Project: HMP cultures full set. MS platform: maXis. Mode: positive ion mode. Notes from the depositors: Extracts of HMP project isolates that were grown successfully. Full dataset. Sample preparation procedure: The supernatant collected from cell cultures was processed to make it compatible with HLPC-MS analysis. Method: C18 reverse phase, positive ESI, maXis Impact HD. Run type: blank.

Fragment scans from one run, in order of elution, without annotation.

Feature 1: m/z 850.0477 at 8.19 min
807.998, 100%; 675.986, 20%; 850.052, 19%; 809.018, 14%; 451.940, 6%; 245.937, 6%; 583.971, 5%; 291.228, 5%; 472.951, 5%; 246.906, 4%; 384.743, 4%; 593.762, 4%; 486.283, 4%; 656.018, 4%; 167.053, 4%; 235.983, 4%; 411.945, 4%; 828.857, 4%

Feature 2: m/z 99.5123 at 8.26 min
97.010, 100%; 88.004, 72%; 98.007, 22%; 83.085, 11%; 88.938, 9%

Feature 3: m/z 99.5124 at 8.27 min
97.009, 100%; 88.005, 69%; 98.006, 49%; 78.997, 13%

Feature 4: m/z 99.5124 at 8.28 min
97.009, 100%; 88.004, 29%; 96.013, 8%; 82.069, 7%; 89.003, 7%; 78.988, 7%; 74.943, 7%; 88.110, 6%; 83.086, 5%

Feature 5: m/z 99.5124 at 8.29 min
97.010, 100%; 88.004, 37%; 98.008, 8%; 85.942, 8%; 89.003, 7%

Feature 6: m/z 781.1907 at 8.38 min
781.183, 100%; 281.053, 23%; 694.026, 18%; 693.981, 15%; 180.972, 15%; 300.074, 10%; 149.948, 10%; 157.102, 9%; 188.063, 9%; 285.008, 9%; 505.103, 9%; 226.918, 9%; 246.923, 9%; 719.616, 8%; 125.022, 8%; 693.860, 8%; 106.009, 8%; 604.600, 8%

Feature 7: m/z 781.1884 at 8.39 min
781.185, 100%; 693.991, 19%; 299.058, 9%; 372.111, 7%; 356.072, 7%; 371.097, 7%; 373.101, 6%; 779.516, 6%; 357.073, 5%; 287.015, 5%; 695.001, 5%; 228.912, 5%; 355.058, 5%; 223.061, 5%; 301.067, 4%; 207.029, 4%; 321.177, 4%; 374.090, 4%

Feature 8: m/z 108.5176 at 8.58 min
88.002, 100%; 97.009, 78%; 106.016, 68%; 101.127, 27%

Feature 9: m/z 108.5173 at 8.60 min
99.512, 100%

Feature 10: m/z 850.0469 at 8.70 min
807.999, 100%; 808.988, 21%; 245.940, 14%; 243.938, 12%; 655.963, 12%; 543.952, 10%; 678.951, 9%; 225.923, 8%; 700.007, 8%; 563.958, 7%; 675.972, 7%; 236.958, 7%; 247.932, 7%; 340.924, 7%; 140.067, 6%; 441.999, 6%; 151.946, 6%; 182.971, 6%

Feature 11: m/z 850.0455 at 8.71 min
808.000, 100%; 245.937, 36%; 808.989, 24%; 246.929, 19%; 850.050, 18%; 165.947, 18%; 319.925, 15%; 429.940, 12%; 299.923, 11%; 675.993, 11%; 183.951, 11%; 297.930, 10%; 276.985, 9%; 371.102, 9%; 227.925, 9%; 243.920, 9%; 563.960, 9%; 542.989, 8%

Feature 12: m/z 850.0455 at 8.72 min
808.003, 100%; 809.008, 20%; 245.933, 11%; 675.977, 8%; 850.043, 7%; 247.933, 6%; 583.976, 6%; 501.022, 5%; 563.992, 5%; 391.943, 5%; 411.939, 4%; 294.911, 4%; 781.936, 4%; 225.042, 4%; 297.970, 4%; 347.932, 4%; 693.982, 4%; 439.986, 4%

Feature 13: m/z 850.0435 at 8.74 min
808.001, 100%; 809.005, 13%; 675.981, 12%; 850.054, 11%; 243.941, 8%; 371.101, 6%; 173.990, 5%; 227.927, 5%; 171.018, 5%; 445.119, 4%; 243.055, 4%; 695.986, 4%; 263.219, 4%; 810.003, 4%; 578.175, 4%; 167.961, 4%; 248.931, 4%; 207.029, 4%

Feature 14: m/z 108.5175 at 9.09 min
96.008, 100%

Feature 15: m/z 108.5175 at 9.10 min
92.047, 100%

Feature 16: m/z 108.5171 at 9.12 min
108.516, 100%; 81.045, 46%; 98.950, 30%

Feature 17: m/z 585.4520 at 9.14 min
585.451, 100%; 80.945, 11%; 284.820, 6%; 309.291, 5%; 529.336, 4%; 107.965, 4%; 215.999, 4%; 197.045, 4%; 369.195, 4%; 540.448, 3%; 180.036, 3%; 88.071, 3%; 151.012, 3%; 494.000, 3%; 90.979, 3%; 205.105, 3%; 250.848, 2%; 252.150, 2%

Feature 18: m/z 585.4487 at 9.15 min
585.449, 100%; 80.947, 7%; 529.392, 7%; 191.903, 5%; 140.071, 5%; 248.863, 5%; 311.310, 4%; 87.982, 4%; 170.028, 4%; 492.344, 4%; 82.944, 4%; 250.881, 4%; 333.162, 4%; 176.078, 3%; 282.282, 3%; 416.103, 3%; 295.109, 3%; 499.275, 3%

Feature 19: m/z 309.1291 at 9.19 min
309.129, 100%; 188.069, 16%; 262.993, 13%; 291.280, 12%; 111.043, 12%; 195.216, 11%; 307.154, 11%; 291.233, 10%; 307.239, 10%; 249.112, 9%; 196.974, 9%; 81.034, 8%; 235.134, 8%; 221.148, 8%; 180.172, 7%; 266.287, 7%; 285.999, 7%; 121.028, 6%

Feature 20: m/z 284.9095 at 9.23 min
261.895, 100%; 279.900, 53%; 283.283, 33%; 115.964, 31%; 243.882, 30%; 116.973, 22%; 233.902, 20%; 263.899, 18%; 139.073, 15%; 175.000, 14%; 283.123, 14%; 257.118, 13%; 75.046, 13%; 181.085, 13%; 238.873, 12%; 281.011, 12%; 180.151, 11%; 231.872, 11%

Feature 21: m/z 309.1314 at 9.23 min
309.131, 100%; 307.152, 22%; 195.108, 12%; 265.157, 11%; 171.090, 11%; 264.135, 11%; 279.023, 9%; 307.282, 9%; 82.944, 9%; 120.966, 9%; 137.066, 8%; 181.079, 8%; 253.100, 7%; 262.992, 7%; 307.110, 6%; 127.048, 6%; 165.052, 6%; 140.075, 6%

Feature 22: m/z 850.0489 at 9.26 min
807.999, 100%; 808.996, 16%; 245.939, 12%; 850.047, 10%; 225.933, 9%; 319.932, 7%; 543.955, 7%; 523.954, 6%; 675.975, 6%; 173.993, 6%; 264.932, 6%; 389.023, 6%; 228.911, 5%; 244.921, 5%; 110.070, 5%; 185.945, 5%; 193.995, 5%; 240.983, 5%

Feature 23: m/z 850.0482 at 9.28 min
807.996, 100%; 675.967, 25%; 245.938, 21%; 809.000, 16%; 248.914, 13%; 371.091, 13%; 431.939, 13%; 227.920, 10%; 809.044, 10%; 299.928, 9%; 355.066, 9%; 246.917, 9%; 247.935, 9%; 327.839, 9%; 182.981, 8%; 265.954, 8%; 679.524, 8%; 337.942, 7%

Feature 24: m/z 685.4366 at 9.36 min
685.436, 100%

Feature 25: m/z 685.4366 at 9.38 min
685.437, 100%

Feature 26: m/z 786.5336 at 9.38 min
124.087, 100%; 125.080, 40%; 663.449, 18%; 495.269, 14%; 664.460, 12%; 439.202, 9%; 607.393, 8%; 123.091, 7%; 126.066, 7%; 127.086, 6%; 327.080, 5%; 126.083, 5%; 383.137, 5%; 551.326, 4%; 440.206, 3%; 122.098, 3%; 496.262, 3%; 124.038, 2%

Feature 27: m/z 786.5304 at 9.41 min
124.087, 100%; 125.081, 46%; 663.447, 14%; 664.457, 14%; 495.261, 13%; 126.067, 12%; 439.211, 10%; 327.079, 8%; 328.074, 7%; 123.091, 6%; 383.142, 5%; 607.393, 4%; 123.075, 4%; 552.340, 4%; 416.780, 3%; 649.037, 3%; 723.608, 3%; 531.443, 3%

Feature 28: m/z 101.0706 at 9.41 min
101.074, 100%; 100.074, 38%; 100.052, 8%; 101.107, 8%

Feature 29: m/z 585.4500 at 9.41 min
585.450, 100%; 80.948, 21%; 563.542, 9%; 325.319, 8%; 583.433, 8%; 133.971, 8%; 107.967, 7%; 442.054, 7%; 82.941, 7%; 441.319, 7%; 190.905, 6%; 124.084, 6%; 501.337, 6%; 252.128, 6%; 530.380, 6%; 303.958, 5%; 201.078, 5%; 123.035, 5%

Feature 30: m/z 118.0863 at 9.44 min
118.084, 100%; 98.949, 8%; 100.110, 5%

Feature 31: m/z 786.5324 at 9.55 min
124.087, 100%; 125.082, 34%; 663.453, 21%; 664.457, 9%; 123.091, 9%; 495.266, 4%; 607.394, 4%; 439.202, 4%; 126.067, 4%; 127.086, 4%; 496.270, 3%; 126.084, 3%; 327.078, 2%; 551.326, 2%

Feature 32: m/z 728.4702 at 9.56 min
685.436, 100%; 686.439, 48%; 687.442, 11%

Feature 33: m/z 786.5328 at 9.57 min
124.086, 100%; 125.083, 32%; 123.091, 11%; 495.269, 9%; 663.452, 7%; 664.453, 7%; 439.200, 6%; 496.269, 5%; 126.065, 4%; 607.399, 3%; 551.332, 3%; 122.072, 3%; 327.088, 3%; 383.140, 2%; 251.047, 2%; 440.202, 2%; 126.083, 2%; 127.084, 2%

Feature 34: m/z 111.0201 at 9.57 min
97.009, 100%; 88.004, 79%; 98.006, 41%; 106.013, 37%; 89.001, 27%; 109.018, 23%; 83.992, 9%; 107.011, 8%; 79.001, 7%; 99.100, 6%; 84.065, 5%; 100.011, 5%; 102.958, 4%; 106.932, 2%

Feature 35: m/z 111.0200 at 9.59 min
97.009, 100%; 106.012, 55%; 88.005, 49%; 98.007, 34%; 107.013, 29%; 89.002, 26%; 100.014, 21%; 91.054, 8%; 79.997, 8%; 91.015, 7%; 109.018, 7%; 92.003, 7%; 78.997, 6%; 109.073, 5%; 101.948, 4%

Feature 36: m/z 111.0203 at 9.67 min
97.009, 100%; 106.015, 85%; 88.005, 84%; 98.007, 60%; 78.999, 37%; 87.005, 30%; 83.997, 24%; 109.018, 23%; 107.015, 13%; 81.061, 9%; 105.017, 9%; 79.996, 8%; 89.004, 6%; 87.961, 6%; 100.959, 6%; 97.950, 4%; 109.137, 4%

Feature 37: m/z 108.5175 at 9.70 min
108.082, 100%; 108.054, 83%

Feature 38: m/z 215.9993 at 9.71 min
87.978, 100%; 173.989, 68%; 90.979, 19%; 135.928, 12%; 157.079, 12%; 80.949, 10%; 145.076, 10%; 174.106, 9%; 175.095, 9%; 153.933, 9%; 110.909, 8%; 135.072, 8%; 171.072, 8%; 158.062, 8%; 169.947, 8%; 129.049, 7%; 133.925, 7%; 97.993, 6%

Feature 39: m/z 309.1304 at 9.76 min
309.132, 100%; 307.152, 32%; 307.185, 15%; 251.129, 14%; 97.099, 10%; 111.120, 8%; 249.105, 8%; 262.991, 7%; 266.288, 7%; 237.138, 6%; 254.103, 6%; 123.079, 6%; 286.002, 6%; 247.202, 5%; 253.141, 5%; 173.080, 5%; 243.101, 5%; 263.123, 5%

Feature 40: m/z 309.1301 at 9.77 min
309.131, 100%; 307.152, 31%; 307.198, 22%; 82.945, 14%; 138.907, 9%; 225.114, 7%; 236.249, 7%; 251.092, 6%; 288.106, 6%; 275.274, 6%; 251.141, 5%; 251.164, 5%; 165.089, 5%; 175.006, 5%; 195.967, 4%; 239.980, 4%; 161.094, 4%; 184.038, 4%

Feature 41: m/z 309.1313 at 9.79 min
309.131, 100%; 307.152, 28%; 249.113, 11%; 233.107, 9%; 265.147, 9%; 307.118, 8%; 166.106, 7%; 249.193, 7%; 153.053, 6%; 169.069, 6%; 253.101, 6%; 237.110, 5%; 250.185, 5%; 125.103, 5%; 307.215, 5%; 80.946, 4%; 273.138, 4%; 140.905, 4%

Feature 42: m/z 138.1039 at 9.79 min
138.105, 100%; 80.948, 19%; 121.079, 8%; 99.091, 7%; 122.082, 5%

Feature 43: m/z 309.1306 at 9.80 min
309.131, 100%; 307.151, 36%; 80.946, 19%; 195.976, 15%; 307.189, 15%; 193.086, 14%; 81.070, 12%; 252.079, 12%; 268.130, 12%; 168.037, 11%; 123.039, 11%; 140.900, 11%; 251.135, 11%; 202.061, 11%; 247.001, 11%; 292.158, 11%; 201.994, 10%; 133.036, 10%

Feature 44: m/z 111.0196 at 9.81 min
88.003, 100%; 97.012, 98%; 98.007, 79%; 106.013, 60%; 107.016, 22%; 100.013, 20%; 96.017, 13%; 89.000, 11%

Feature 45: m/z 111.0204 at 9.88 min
97.010, 100%; 88.006, 95%; 106.016, 78%; 89.002, 55%; 98.007, 52%; 93.003, 22%; 107.013, 22%; 100.015, 19%; 101.012, 11%

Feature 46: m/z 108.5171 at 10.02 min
87.004, 100%; 96.010, 77%; 86.004, 27%; 77.998, 13%; 88.004, 11%; 97.010, 10%; 95.009, 10%; 77.001, 10%; 107.013, 9%; 106.016, 9%; 99.947, 6%; 86.059, 5%; 89.009, 4%; 99.011, 4%; 79.921, 3%; 98.007, 3%; 88.954, 3%; 98.948, 3%

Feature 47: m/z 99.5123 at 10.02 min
97.009, 100%; 88.004, 41%; 98.007, 27%; 89.002, 10%; 87.004, 10%; 96.009, 5%; 92.947, 3%; 78.999, 3%; 79.996, 3%
